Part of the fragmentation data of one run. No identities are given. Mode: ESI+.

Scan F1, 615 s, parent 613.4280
above 50% of base peak	613.4298
below 15%	109.0975 195.1591 219.0869 309.2864 310.2802 311.2901 517.2683 517.3046 611.3944

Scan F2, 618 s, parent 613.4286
above 50% of base peak	613.4301
below 15%	112.0507 125.0757 167.1357 188.0928 207.1078 213.0938 221.1133 227.0211 311.2952 331.1669 332.1705 369.1765 381.1940

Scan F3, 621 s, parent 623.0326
above 50% of base peak	540.0063 623.0315
15-50%	393.9704 455.9874 475.9930 477.9894 558.0172
below 15%	269.9364 287.9474 289.9451 290.9273 311.9471 331.9540 351.9609 353.9561 395.9666 413.9774 415.9731 457.9839 478.9855 541.0086 559.0188

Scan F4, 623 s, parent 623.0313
above 50% of base peak	540.0051 623.0319
15-50%	393.9709 413.9769 415.9712 455.9879 475.9931 477.9893 558.0166
below 15%	125.9896 269.9366 289.9439 290.9275 291.9388 331.9531 351.9603 353.9555 373.9617 457.9832 478.9919 541.0096 559.0219

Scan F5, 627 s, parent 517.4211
above 50% of base peak	515.3906
15-50%	132.0991
below 15%	133.1078 137.0983 181.1570 183.0727 184.0179 198.1768 241.0720 306.0372 335.2561 381.2829

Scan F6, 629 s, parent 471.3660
above 50% of base peak	471.3665
below 15%	118.0862 186.0397 197.0108 201.1223 220.0422 231.0466 235.2409 308.0656 359.1700 370.1716 469.1960 469.3477 469.3868

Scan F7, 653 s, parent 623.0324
above 50% of base peak	540.0067 623.0322
15-50%	393.9687 413.9765 415.9741 455.9890 475.9928 477.9889 558.0170
below 15%	269.9374 289.9445 290.9283 291.9379 331.9541 351.9615 353.9557 395.9654 416.9702 457.9827 478.9852 541.0105 559.0203

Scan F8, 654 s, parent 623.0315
above 50% of base peak	540.0057 623.0314
15-50%	393.9690 415.9711 455.9895 475.9934 477.9891 558.0159
below 15%	125.9904 287.9506 289.9424 291.9370 331.9541 333.9495 351.9597 353.9547 373.9683 395.9674 413.9749 457.9818 478.9857 541.0068

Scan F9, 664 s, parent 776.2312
above 50% of base peak	223.0639 299.0609 355.0702 359.0277
15-50%	167.0557 225.0449 285.0087 356.0691 357.0683 360.0273 371.1013 373.0806 429.0859
below 15%	224.0619 281.0502 297.0809 300.0636 301.0572 372.1006 415.0363 430.0860 431.0901

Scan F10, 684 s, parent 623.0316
above 50% of base peak	540.0062 623.0323
15-50%	393.9701 455.9899 475.9928 477.9896 541.0084 558.0178
below 15%	204.9724 287.9454 289.9402 290.9292 331.9533 351.9613 353.9520 371.9664 373.9650 413.9754 415.9785 457.9866 478.9713 602.0267

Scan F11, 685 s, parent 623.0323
above 50% of base peak	540.0057 623.0322
15-50%	393.9692 413.9784 415.9755 455.9955 475.9944 477.9886 558.0200
below 15%	168.0010 287.9493 289.9417 331.9565 333.9485 351.9659 352.9430 353.9518 354.9449 457.9865 478.9875 541.0126 559.0195

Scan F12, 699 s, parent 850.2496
above 50% of base peak	355.0735 359.0279
15-50%	167.0562 223.0649 281.0529 285.0110 297.0829 299.0608 356.0714 360.0221 371.1007 372.1015 373.0827 429.0902
below 15%	286.0036 300.0587 357.0712 374.0810 415.0347 430.0891 445.1164 446.1217

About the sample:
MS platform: maXis
Preparation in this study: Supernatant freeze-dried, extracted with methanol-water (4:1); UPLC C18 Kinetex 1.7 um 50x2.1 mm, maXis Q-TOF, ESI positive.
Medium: BHI broth, anaerobic
Extract: methanol-water (4:1)
Time: day 7
Run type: medium control
Dataset: C.acnes and S.aureus BHI coculture
Tags: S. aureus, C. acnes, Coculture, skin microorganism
